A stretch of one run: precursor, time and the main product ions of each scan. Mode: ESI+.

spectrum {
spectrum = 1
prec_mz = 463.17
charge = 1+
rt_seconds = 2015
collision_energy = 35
   Ion m/z      Abund
    287.04        999
    288.13         71
    301.19        235
    332.12         60
    445.14        223
}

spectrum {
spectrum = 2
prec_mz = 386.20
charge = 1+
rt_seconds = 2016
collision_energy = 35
   Ion m/z      Abund
    144.96         66
    162.90        142
    216.92         51
    236.77        431
    258.97        320
    276.84         89
    294.95        999
    332.70         65
    368.00         62
    368.91        165
}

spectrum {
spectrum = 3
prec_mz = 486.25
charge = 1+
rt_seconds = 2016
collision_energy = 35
   Ion m/z      Abund
    306.22         64
    324.03        104
    354.24         73
    362.06         82
    370.93        125
    423.07         79
    440.99        999
    450.21         62
    468.05        146
    469.28        227
}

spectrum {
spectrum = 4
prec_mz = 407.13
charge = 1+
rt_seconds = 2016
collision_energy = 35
   Ion m/z      Abund
    198.96        144
    260.15        387
    342.78        287
    347.25        174
    361.03        408
    361.99        447
    389.13        999
    389.92        237
    392.17        237
    398.31        272
}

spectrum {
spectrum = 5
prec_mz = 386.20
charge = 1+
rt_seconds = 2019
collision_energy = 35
   Ion m/z      Abund
    144.94         50
    162.87        107
    216.95         46
    236.76        385
    258.37         52
    258.99        255
    276.97         93
    294.88        999
    368.18         42
    368.88        101
}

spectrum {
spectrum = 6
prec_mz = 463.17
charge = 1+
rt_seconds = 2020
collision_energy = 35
   Ion m/z      Abund
    287.08        999
    288.11         79
    301.13        245
    332.16         56
    445.17        250
}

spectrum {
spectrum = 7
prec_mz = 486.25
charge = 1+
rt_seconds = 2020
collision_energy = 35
   Ion m/z      Abund
    306.08        263
    354.27        410
    371.04        417
    400.06        170
    440.64        461
    441.25        999
    444.61        166
    462.85        170
    465.89        213
    468.31        411
}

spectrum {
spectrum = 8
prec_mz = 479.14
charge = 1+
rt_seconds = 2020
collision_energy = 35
   Ion m/z      Abund
    256.23        528
    284.17        669
    358.67        500
    371.00        547
    375.06        549
    389.13        528
    418.81        499
    437.27        500
    443.32        649
    461.06        999
}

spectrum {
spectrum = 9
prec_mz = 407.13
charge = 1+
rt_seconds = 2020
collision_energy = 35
   Ion m/z      Abund
    245.15        353
    273.22        135
    274.19        336
    332.07        153
    347.94        197
    361.08        872
    362.03        148
    366.00        407
    371.06        132
    389.20        999
}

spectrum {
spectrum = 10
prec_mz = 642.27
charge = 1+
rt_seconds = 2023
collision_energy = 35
   Ion m/z      Abund
    308.23        999
    329.19        134
    331.16        164
    393.97        135
    444.55        259
    513.14        240
    544.18        169
    590.76        131
    605.83        168
    624.29        605
}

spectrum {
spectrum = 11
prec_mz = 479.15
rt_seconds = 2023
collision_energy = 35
   Ion m/z      Abund
    244.49        311
    255.27        314
    274.96        287
    347.28        554
    350.24        378
    375.21        272
    415.20        239
    461.15        999
    461.98        382
    469.82        287
}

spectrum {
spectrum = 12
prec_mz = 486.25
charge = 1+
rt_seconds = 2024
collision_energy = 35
   Ion m/z      Abund
    325.31        125
    354.13        434
    371.18        899
    404.89        140
    440.52        387
    441.17        921
    448.54        198
    450.24        211
    468.10        999
    469.13        437
}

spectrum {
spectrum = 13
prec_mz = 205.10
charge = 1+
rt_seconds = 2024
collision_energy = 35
   Ion m/z      Abund
    187.98        999
}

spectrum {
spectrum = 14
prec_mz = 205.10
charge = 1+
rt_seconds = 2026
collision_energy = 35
   Ion m/z      Abund
    187.98        999
}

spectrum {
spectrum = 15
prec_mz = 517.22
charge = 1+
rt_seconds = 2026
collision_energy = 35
   Ion m/z      Abund
    188.05        236
    205.06        999
    306.85        162
    336.15        110
    337.17         96
    367.18        131
    428.09        141
    442.33         86
    457.19         97
    499.08        287
}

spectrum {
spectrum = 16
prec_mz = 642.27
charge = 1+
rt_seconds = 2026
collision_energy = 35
   Ion m/z      Abund
    221.27        200
    308.16        470
    335.41        483
    510.85        730
    569.90        244
    598.21        276
    618.67        999
    624.14        815
    625.00        252
    633.69        335
}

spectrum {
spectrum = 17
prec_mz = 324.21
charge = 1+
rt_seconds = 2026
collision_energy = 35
   Ion m/z      Abund
    268.09        999
}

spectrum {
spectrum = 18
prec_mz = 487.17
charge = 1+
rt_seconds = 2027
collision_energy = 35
   Ion m/z      Abund
    145.92        100
    188.06        443
    205.05        999
    324.91         96
    469.28        109
    470.63        145
}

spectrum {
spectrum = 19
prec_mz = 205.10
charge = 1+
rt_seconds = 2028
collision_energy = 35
   Ion m/z      Abund
    187.95        999
}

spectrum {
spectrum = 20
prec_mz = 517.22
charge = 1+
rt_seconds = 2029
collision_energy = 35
   Ion m/z      Abund
    187.92        402
    205.03        999
    305.26         50
    367.33        108
    385.22         75
    392.36         50
    414.50         46
    441.68         55
    499.33        391
    508.55         64
}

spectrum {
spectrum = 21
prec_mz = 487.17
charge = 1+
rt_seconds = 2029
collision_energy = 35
   Ion m/z      Abund
    146.01         99
    187.94        473
    204.98        999
    454.77         41
    469.16        132
}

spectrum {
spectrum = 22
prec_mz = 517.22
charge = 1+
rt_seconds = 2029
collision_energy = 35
   Ion m/z      Abund
    188.19        987
    189.10        340
    204.96        999
    205.83        896
    385.20        409
    403.09        502
    461.19        292
    489.09        359
    500.33        441
    501.34        413
}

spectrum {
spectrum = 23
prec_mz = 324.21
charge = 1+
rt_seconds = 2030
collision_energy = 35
   Ion m/z      Abund
    212.06         41
    268.10        999
}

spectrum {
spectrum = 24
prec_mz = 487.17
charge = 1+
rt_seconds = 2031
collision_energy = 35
   Ion m/z      Abund
    145.98        120
    188.04        460
    205.06        999
    460.91         46
    469.39         72
}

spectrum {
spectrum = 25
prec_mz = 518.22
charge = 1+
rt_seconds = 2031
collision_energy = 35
   Ion m/z      Abund
    188.05        224
    189.00        183
    205.08        999
    206.09        353
    356.24        109
    403.19        157
    458.27        135
    489.25        128
    501.09         98
    510.30        138
}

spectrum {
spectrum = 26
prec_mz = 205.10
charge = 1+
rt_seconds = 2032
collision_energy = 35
   Ion m/z      Abund
    188.93        999
}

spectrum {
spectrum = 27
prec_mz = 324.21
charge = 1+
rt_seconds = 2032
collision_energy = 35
   Ion m/z      Abund
    268.10        999
}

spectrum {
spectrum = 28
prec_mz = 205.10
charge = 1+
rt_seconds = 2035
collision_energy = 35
   Ion m/z      Abund
    188.94        999
}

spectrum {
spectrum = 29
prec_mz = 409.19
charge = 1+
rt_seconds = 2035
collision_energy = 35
   Ion m/z      Abund
    187.96        265
    205.06        999
}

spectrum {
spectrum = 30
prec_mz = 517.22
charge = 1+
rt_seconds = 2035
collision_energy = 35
   Ion m/z      Abund
    188.13        358
    205.02        999
    205.99        522
    357.16        245
    385.20        241
    399.14        235
    403.23        463
    420.04        199
    500.26        881
    501.31        290
}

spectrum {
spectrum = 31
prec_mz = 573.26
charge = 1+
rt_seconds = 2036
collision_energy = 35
   Ion m/z      Abund
    188.03        506
    204.97        999
}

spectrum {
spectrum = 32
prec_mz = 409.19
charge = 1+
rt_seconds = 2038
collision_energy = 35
   Ion m/z      Abund
    188.06        296
    204.97        999
}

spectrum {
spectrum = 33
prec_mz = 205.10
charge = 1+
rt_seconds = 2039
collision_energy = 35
   Ion m/z      Abund
    188.18         59
    189.00        999
}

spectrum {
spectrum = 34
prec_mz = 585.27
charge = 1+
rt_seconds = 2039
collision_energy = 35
   Ion m/z      Abund
    188.03        444
    205.02        999
    455.17         83
}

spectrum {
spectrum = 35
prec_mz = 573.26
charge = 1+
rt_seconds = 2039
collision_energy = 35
   Ion m/z      Abund
    188.05        462
    204.99        999
    411.25         45
    528.30         49
}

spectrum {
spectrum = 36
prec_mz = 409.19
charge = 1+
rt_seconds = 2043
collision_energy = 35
   Ion m/z      Abund
    188.09        359
    204.99        999
}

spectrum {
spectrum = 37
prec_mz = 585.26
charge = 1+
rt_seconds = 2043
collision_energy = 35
   Ion m/z      Abund
    188.05        417
    204.96        999
}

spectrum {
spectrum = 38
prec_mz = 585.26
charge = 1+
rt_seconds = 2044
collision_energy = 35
   Ion m/z      Abund
    187.98        483
    189.05        269
    204.99        999
    206.06        505
    568.09         49
}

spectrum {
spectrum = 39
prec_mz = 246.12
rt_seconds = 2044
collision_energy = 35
   Ion m/z      Abund
    146.01         94
    185.24        127
    187.00        113
    188.15        126
    189.99         67
    199.99        228
    204.91        692
    227.94        999
    236.55        288
    237.63        261
}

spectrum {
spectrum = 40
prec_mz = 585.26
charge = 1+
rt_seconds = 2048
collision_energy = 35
   Ion m/z      Abund
    188.04        432
    205.02        999
}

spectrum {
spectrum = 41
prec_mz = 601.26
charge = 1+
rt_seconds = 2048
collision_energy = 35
   Ion m/z      Abund
    188.03        522
    204.99        999
    379.03        128
    583.00         44
}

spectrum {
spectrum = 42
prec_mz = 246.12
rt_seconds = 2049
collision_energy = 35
   Ion m/z      Abund
    187.12        152
    199.96        228
    205.00        340
    218.27        205
    222.94        165
    224.65        144
    228.07        999
    229.23        473
    236.45        229
    237.33        361
}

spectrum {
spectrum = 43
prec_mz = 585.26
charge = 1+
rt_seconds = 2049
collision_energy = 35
   Ion m/z      Abund
    187.93        361
    189.06        159
    204.96        999
    206.08        598
    554.19         76
    568.40         61
}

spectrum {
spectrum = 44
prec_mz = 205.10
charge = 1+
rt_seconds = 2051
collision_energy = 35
   Ion m/z      Abund
    187.98        999
}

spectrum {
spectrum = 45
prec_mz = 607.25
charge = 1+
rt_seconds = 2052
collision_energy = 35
   Ion m/z      Abund
    188.04        429
    204.96        999
    445.19        163
}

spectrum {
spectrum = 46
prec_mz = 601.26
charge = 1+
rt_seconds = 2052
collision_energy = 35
   Ion m/z      Abund
    188.02        640
    205.07        999
    379.02        136
}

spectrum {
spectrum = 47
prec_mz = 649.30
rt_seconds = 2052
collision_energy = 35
   Ion m/z      Abund
    187.96        396
    205.01        999
    444.83         86
    487.14         60
    630.89         76
    641.87        111
}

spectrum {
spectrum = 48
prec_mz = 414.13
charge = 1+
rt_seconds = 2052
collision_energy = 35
   Ion m/z      Abund
    161.98         95
    179.02        846
    267.75         45
    284.96        999
    308.11        305
    339.03         99
    396.06         47
}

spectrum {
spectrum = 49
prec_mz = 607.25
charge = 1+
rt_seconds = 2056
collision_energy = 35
   Ion m/z      Abund
    187.94        486
    204.97        999
    445.26        197
}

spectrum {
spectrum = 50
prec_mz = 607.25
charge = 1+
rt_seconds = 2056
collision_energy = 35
   Ion m/z      Abund
    188.03        518
    189.00        264
    204.96        999
    206.07        564
    445.13        149
    446.23        198
    590.21         87
}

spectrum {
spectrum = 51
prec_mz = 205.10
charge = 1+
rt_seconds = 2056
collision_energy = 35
   Ion m/z      Abund
    187.96        999
}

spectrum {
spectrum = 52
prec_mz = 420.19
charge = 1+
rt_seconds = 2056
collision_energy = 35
   Ion m/z      Abund
    106.96        103
    240.51        344
    267.30         97
    268.51        999
    275.10        164
    357.20        563
    358.22        442
    359.26        128
    360.18        116
    402.37        258
}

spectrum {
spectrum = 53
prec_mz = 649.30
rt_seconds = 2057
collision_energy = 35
   Ion m/z      Abund
    188.04        300
    205.02        999
    563.14         49
    566.82         47
}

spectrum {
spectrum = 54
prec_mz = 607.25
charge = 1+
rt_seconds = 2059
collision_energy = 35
   Ion m/z      Abund
    187.95        470
    205.04        999
    445.29        141
}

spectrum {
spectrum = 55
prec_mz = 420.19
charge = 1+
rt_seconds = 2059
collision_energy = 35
   Ion m/z      Abund
    106.96         67
    239.99        102
    240.63        269
    267.37         50
    268.42        999
    357.20         61
    358.13         82
    402.50         87
}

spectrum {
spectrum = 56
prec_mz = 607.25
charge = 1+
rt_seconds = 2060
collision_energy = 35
   Ion m/z      Abund
    188.01        482
    189.06        262
    205.00        999
    206.06        468
    445.25        163
    446.20        267
    589.84         54
}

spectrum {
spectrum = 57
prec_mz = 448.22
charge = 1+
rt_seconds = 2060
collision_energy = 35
   Ion m/z      Abund
    137.16        231
    223.02        312
    259.15        413
    268.38        382
    285.83        185
    314.06        999
    316.27        236
    401.17        271
    429.23        194
    431.35        352
}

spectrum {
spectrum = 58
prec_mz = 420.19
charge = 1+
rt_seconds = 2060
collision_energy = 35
   Ion m/z      Abund
    240.50        568
    241.54        584
    267.35        305
    268.08        348
    268.90        951
    269.74        999
    375.19        297
    388.26        270
    402.61        404
    403.34        295
}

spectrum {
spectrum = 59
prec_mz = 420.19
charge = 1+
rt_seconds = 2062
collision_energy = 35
   Ion m/z      Abund
    106.92         63
    239.90         52
    240.64        302
    267.49        170
    268.56        999
    402.12         74
}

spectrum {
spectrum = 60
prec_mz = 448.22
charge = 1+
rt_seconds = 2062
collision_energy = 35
   Ion m/z      Abund
    180.05         99
    196.35        104
    267.31        122
    268.41        362
    285.70        330
    314.13        999
    336.37         95
    351.12        171
    364.33        101
    430.53        137
}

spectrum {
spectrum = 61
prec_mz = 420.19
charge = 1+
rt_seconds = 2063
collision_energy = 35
   Ion m/z      Abund
    106.97        116
    241.30        208
    267.85        158
    268.75        548
    269.58        999
    352.16        155
    359.28         93
    369.76        125
    402.94        513
    403.79        191
}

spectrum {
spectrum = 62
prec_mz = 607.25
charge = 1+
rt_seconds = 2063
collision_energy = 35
   Ion m/z      Abund
    187.97        424
    188.97        160
    205.07        999
    206.06        565
    445.21        193
    446.21        394
}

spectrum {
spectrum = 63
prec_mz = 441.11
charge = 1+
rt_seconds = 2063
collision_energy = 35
   Ion m/z      Abund
    144.97        184
    172.87        106
    279.31         77
    300.48         49
    317.05         77
    325.04        407
    326.23         52
    335.12        999
    412.03         52
    423.19         84
}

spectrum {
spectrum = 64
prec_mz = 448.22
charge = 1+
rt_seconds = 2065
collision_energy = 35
   Ion m/z      Abund
    136.90        226
    198.40        280
    259.24        798
    285.67        374
    314.09        999
    341.97        435
    367.09        355
    402.95        359
    430.26        705
    439.87        515
}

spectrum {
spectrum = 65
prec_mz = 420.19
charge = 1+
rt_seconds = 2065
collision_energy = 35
   Ion m/z      Abund
    240.97        293
    241.85        161
    259.11        125
    267.42        105
    268.46        855
    269.55        999
    376.96        137
    385.22        244
    403.18        348
    408.95        119
}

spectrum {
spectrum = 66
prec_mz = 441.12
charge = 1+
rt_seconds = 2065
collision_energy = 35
   Ion m/z      Abund
    144.97        103
    172.97        214
    200.97        128
    306.81         79
    325.17        234
    335.14        999
    395.39         48
    423.41        121
}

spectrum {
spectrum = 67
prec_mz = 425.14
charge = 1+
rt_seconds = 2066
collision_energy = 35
   Ion m/z      Abund
    156.90        504
    184.91        216
    291.13         43
    309.08        999
    319.12        410
    363.21        285
}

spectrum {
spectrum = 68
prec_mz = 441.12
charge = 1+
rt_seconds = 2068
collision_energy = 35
   Ion m/z      Abund
    172.87         90
    232.67         66
    275.40         66
    278.79         76
    306.91        119
    325.10        588
    335.05        999
    367.94        103
    395.16        114
    423.09        133
}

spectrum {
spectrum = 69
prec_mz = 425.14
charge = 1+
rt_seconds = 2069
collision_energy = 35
   Ion m/z      Abund
    156.96        538
    185.02        229
    291.12         48
    309.16        999
    319.10        421
    363.13        280
}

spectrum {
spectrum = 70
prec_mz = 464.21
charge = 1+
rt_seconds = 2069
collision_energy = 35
   Ion m/z      Abund
    252.16        660
    289.15        348
    301.35        710
    331.35        999
    361.10        590
    376.90        931
    390.59        623
    402.36        471
    405.74        453
    419.20        548
}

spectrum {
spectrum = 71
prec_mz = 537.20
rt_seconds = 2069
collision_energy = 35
   Ion m/z      Abund
    162.62         63
    213.25         64
    239.08        101
    267.05        999
    289.09         93
    375.16        223
    428.97        632
    496.42        110
    519.07        170
    524.42        132
}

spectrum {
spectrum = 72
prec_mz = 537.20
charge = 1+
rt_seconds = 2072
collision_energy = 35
   Ion m/z      Abund
    173.12         59
    225.19         80
    235.16        131
    266.99        999
    271.07        144
    307.04         96
    375.12        275
    429.09        538
    519.23        155
    528.17        122
}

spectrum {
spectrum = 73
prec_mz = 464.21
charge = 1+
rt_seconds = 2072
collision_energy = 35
   Ion m/z      Abund
    218.85        331
    229.29        248
    242.45        394
    302.02        874
    303.20        258
    364.26        400
    383.20        313
    402.93        339
    419.97        599
    446.27        999
}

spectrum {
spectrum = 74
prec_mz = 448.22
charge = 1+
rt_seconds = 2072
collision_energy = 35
   Ion m/z      Abund
    169.23        352
    181.86        226
    328.39        198
    346.88        401
    389.28        504
    403.33        209
    404.12        199
    417.05        300
    431.49        999
    432.34        206
}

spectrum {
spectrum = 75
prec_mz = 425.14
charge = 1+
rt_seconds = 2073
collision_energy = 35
   Ion m/z      Abund
    156.93        542
    184.97        215
    291.03         49
    293.16         42
    309.07        999
    319.13        407
    363.11        293
}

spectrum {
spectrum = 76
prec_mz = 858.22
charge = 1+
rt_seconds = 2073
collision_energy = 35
   Ion m/z      Abund
    281.10        187
    617.76        368
    656.75        307
    665.89        175
    686.05        219
    694.57        144
    723.08        375
    759.58        251
    798.78        220
    799.78        999
}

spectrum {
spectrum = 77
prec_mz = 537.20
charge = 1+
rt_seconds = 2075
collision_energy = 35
   Ion m/z      Abund
    217.08         57
    234.97        185
    246.72         47
    266.92        999
    268.10        124
    268.97         71
    280.83        105
    375.11        252
    429.06        377
    519.14        125
}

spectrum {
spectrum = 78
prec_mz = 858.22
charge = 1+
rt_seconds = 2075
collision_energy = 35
   Ion m/z      Abund
    560.41        276
    576.04        249
    589.29        300
    590.25        270
    666.23        491
    685.58        509
    724.02        888
    725.85        999
    799.87        676
    814.89        274
}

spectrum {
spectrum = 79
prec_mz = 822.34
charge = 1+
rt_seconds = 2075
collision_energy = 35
   Ion m/z      Abund
    485.22        436
    529.57        246
    689.05        384
    735.85        246
    749.97        324
    750.76        487
    762.09        318
    782.98        250
    800.98        999
    822.52        434
}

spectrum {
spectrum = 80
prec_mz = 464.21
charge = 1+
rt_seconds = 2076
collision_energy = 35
   Ion m/z      Abund
    156.00        321
    181.12        468
    252.12        799
    273.38        254
    319.98        157
    401.08        202
    410.16        287
    419.47        417
    436.21        291
    446.26        999
}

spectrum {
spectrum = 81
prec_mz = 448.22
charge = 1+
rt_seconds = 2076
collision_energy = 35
   Ion m/z      Abund
    217.16        420
    285.26        420
    287.32        336
    302.34        314
    314.78        444
    315.41        294
    333.10        341
    384.30        999
    403.56        315
    439.76        397
}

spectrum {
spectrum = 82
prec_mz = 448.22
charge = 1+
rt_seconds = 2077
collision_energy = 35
   Ion m/z      Abund
    187.24        283
    213.13        293
    241.07        424
    305.43        263
    314.95        708
    335.03        426
    365.00        414
    395.15        539
    403.63        577
    431.04        999
}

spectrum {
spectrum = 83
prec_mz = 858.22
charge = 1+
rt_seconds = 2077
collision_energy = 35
   Ion m/z      Abund
    354.52        343
    457.82        311
    560.34        418
    589.95        290
    665.93        354
    722.99        561
    820.37        401
    824.98        793
    834.19        999
    835.31        812
}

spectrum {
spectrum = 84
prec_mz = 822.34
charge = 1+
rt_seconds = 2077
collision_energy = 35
   Ion m/z      Abund
    473.83        390
    515.60        192
    603.13        167
    705.40        340
    723.41        449
    730.46        358
    748.01        999
    801.39        220
    809.46        200
    811.48        142
}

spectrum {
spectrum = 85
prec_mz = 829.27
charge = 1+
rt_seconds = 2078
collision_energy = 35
   Ion m/z      Abund
    293.02        115
    320.90        323
    351.16        116
    560.29        141
    561.03        138
    589.02        666
    593.27        153
    624.28        354
    667.23        315
    695.07        999
}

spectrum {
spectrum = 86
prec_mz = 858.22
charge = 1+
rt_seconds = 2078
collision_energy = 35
   Ion m/z      Abund
    322.97         96
    456.90        524
    485.09         93
    562.84        210
    590.92        629
    605.12        137
    618.88        385
    666.84        429
    724.99        999
    800.78        120
}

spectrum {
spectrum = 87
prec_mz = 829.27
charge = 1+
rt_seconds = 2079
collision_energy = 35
   Ion m/z      Abund
    310.36        120
    321.08        556
    398.68        182
    409.94        125
    427.04        144
    442.25        140
    555.27        230
    588.92        999
    694.44        416
    813.34        310
}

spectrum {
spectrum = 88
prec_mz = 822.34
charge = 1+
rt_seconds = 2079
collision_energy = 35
   Ion m/z      Abund
    469.14         67
    617.45         44
    634.91        102
    669.91        119
    670.88         53
    690.36         65
    703.03         58
    713.38         53
    786.33         65
    796.52        999
}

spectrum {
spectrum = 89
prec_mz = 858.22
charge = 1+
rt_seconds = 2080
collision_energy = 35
   Ion m/z      Abund
    398.99        221
    426.96        104
    456.89        517
    504.65        173
    562.94        404
    590.96        999
    618.95        763
    666.89        949
    725.07        892
    800.72        413
}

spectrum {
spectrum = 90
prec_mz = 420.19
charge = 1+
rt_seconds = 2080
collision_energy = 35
   Ion m/z      Abund
    240.44        433
    241.29        201
    242.69        290
    268.60        485
    269.68        561
    270.55        538
    301.02        695
    368.83        197
    404.26        999
    405.13        208
}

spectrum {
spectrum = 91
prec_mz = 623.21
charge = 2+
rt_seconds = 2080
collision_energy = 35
   Ion m/z      Abund
    575.10        140
    843.02        278
    976.85        999
}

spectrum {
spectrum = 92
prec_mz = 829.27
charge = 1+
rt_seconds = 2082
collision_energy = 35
   Ion m/z      Abund
    321.09        321
    427.18        203
    533.14        134
    560.78        400
    588.98        999
    666.56        180
    667.62        151
    694.89        564
    723.12        133
    771.24        154
}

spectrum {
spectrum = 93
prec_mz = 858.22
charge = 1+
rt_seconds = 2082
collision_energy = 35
   Ion m/z      Abund
    351.08        119
    398.48        172
    456.85        341
    562.32        130
    563.12        290
    590.80        752
    618.92        183
    663.87        227
    667.00        999
    724.92        500
}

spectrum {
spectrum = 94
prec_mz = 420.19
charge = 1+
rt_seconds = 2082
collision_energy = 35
   Ion m/z      Abund
    197.05        353
    240.90        388
    267.70        335
    268.84        393
    269.74        999
    270.72        474
    287.80        269
    301.13        568
    355.14        328
    404.37        369
}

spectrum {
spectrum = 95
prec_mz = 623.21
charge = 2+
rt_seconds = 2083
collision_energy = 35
   Ion m/z      Abund
    575.22        199
    784.98         56
    842.87        335
    976.35        240
    977.03        999
}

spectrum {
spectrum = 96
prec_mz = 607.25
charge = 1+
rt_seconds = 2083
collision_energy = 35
   Ion m/z      Abund
    188.07        331
    204.95        999
    321.05         90
    338.98        104
    367.08         46
    445.19        145
    498.82         72
    517.12         41
    564.87         50
    588.87        119
}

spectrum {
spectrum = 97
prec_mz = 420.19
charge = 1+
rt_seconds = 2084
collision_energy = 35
   Ion m/z      Abund
    106.92         93
    239.98         58
    240.61        417
    267.20        140
    267.86         80
    268.57        999
    401.97        100
    402.60         75
}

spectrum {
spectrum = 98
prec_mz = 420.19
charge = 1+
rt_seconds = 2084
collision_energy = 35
   Ion m/z      Abund
    205.17        220
    241.35        525
    268.80        670
    269.63        999
    270.66        547
    301.15        885
    376.39        343
    377.43        319
    403.63        357
    404.24        731
}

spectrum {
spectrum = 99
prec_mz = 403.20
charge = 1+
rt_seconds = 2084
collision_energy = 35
   Ion m/z      Abund
    175.07        325
    193.10        176
    223.01        362
    313.98        184
    328.18        925
    329.00        358
    341.17        508
    357.18        365
    384.58        392
    385.22        999
}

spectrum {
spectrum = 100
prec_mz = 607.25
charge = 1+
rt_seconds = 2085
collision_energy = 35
   Ion m/z      Abund
    187.97        481
    205.09        999
    320.98        203
    445.31         44
    563.12         60
    589.07        183
    595.62         48
}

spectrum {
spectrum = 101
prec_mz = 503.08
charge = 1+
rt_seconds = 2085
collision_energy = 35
   Ion m/z      Abund
    260.29         69
    293.08        122
    340.77         60
    350.85        302
    369.08         51
    387.17         43
    396.38         71
    456.89        999
    484.74         53
    485.72         79
}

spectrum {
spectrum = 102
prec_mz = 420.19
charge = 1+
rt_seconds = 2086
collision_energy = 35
   Ion m/z      Abund
    106.95        106
    239.72         59
    240.51        404
    267.40        165
    268.51        999
    286.02         61
    402.12        130
}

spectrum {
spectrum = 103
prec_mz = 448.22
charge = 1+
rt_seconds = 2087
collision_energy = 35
   Ion m/z      Abund
    192.99        182
    205.11        355
    223.18        999
    240.66        275
    241.31        197
    314.14        566
    341.98        281
    388.21        177
    403.02        636
    430.18        409
}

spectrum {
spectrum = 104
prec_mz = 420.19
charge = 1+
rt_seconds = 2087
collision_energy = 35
   Ion m/z      Abund
    240.43        284
    241.37        281
    267.58        137
    268.66        873
    269.62        999
    284.13        111
    301.85        159
    395.97        222
    398.96        110
    403.11        754
}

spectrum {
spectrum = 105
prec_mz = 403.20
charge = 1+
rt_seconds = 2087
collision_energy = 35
   Ion m/z      Abund
    178.86        105
    193.11        132
    205.00        155
    222.95        999
    240.88        125
    328.07        492
    328.96        102
    341.15        840
    385.13        579
    394.14        166
}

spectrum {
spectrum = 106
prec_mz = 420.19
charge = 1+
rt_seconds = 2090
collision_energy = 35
   Ion m/z      Abund
    106.85         93
    240.54        560
    267.81        323
    268.59        999
    402.44        132
}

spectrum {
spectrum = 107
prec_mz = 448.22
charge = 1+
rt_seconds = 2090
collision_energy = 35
   Ion m/z      Abund
    193.06        269
    223.12        999
    240.94        388
    301.22         86
    313.97         99
    317.21        334
    385.14         92
    402.84        664
    419.63         87
    430.32        125
}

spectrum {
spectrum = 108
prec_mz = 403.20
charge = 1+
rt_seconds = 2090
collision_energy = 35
   Ion m/z      Abund
    185.09        134
    193.07        137
    205.01        112
    222.93        588
    240.83         92
    259.19        127
    341.18        999
    342.39        109
    377.75         80
    385.19        379
}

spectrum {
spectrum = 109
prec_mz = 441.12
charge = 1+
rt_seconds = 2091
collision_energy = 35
   Ion m/z      Abund
    173.05        416
    306.84        419
    325.12        379
    335.26        991
    367.91        525
    380.25        397
    395.11        861
    406.30        317
    422.90        999
    424.20        409
}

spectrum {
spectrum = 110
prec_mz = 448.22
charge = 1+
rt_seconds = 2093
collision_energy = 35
   Ion m/z      Abund
    192.94        246
    205.04        333
    223.05        999
    241.21        265
    314.08        349
    315.21        192
    317.08        893
    390.23        265
    402.77        265
    430.35        396
}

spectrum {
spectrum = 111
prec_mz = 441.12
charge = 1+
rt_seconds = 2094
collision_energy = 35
   Ion m/z      Abund
    173.04        390
    186.99        261
    200.67        400
    252.90        145
    335.16        999
    367.96        262
    393.24        260
    400.24        145
    413.36        126
    423.53        212
}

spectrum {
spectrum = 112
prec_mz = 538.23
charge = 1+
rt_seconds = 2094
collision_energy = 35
   Ion m/z      Abund
    159.09        217
    173.11         77
    201.07         59
    207.18        106
    219.08        720
    224.98        354
    237.07        613
    255.09        999
    361.24        127
    375.91        450
}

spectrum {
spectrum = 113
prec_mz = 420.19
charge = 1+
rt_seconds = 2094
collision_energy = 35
   Ion m/z      Abund
    241.65        328
    268.95        174
    269.77         79
    302.26        121
    358.15        104
    375.19        209
    383.07        220
    384.98        165
    393.32        173
    403.07        999
}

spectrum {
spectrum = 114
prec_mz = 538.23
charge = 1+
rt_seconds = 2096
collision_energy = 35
   Ion m/z      Abund
    159.02        215
    173.02        123
    219.14        777
    224.97        385
    236.99        512
    255.08        999
    361.12        225
    376.05        377
    520.15        116
    529.68        127
}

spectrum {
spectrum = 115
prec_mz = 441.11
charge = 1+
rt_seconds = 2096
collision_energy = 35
   Ion m/z      Abund
    173.10        195
    261.22        313
    278.73        346
    303.23        179
    315.28        222
    324.95        320
    335.18        743
    368.22        177
    405.04        162
    423.17        999
}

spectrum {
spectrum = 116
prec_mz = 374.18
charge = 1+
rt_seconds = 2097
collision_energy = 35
   Ion m/z      Abund
    146.94        197
    166.98        177
    194.26        384
    203.00        455
    246.30        189
    318.61        173
    327.56        206
    353.94        999
    356.19        376
    364.86        218
}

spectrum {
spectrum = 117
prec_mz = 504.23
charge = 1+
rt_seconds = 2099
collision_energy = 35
   Ion m/z      Abund
    365.14         47
    450.27         87
    468.18        158
    486.13        999
}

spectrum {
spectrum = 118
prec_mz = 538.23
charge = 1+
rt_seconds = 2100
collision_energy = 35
   Ion m/z      Abund
    158.99        169
    207.05        164
    219.13        942
    224.29        157
    224.98        446
    237.00        618
    255.09        999
    284.05        424
    361.00        833
    375.97        590
}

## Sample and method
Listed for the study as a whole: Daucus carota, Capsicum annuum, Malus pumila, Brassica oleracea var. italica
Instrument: LTQ-FT (Thermo Fisher Scientific)
This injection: isolate: KDRI2022_SE62_KP014; organism: Cucurbita maxima; tissue: fruit
Data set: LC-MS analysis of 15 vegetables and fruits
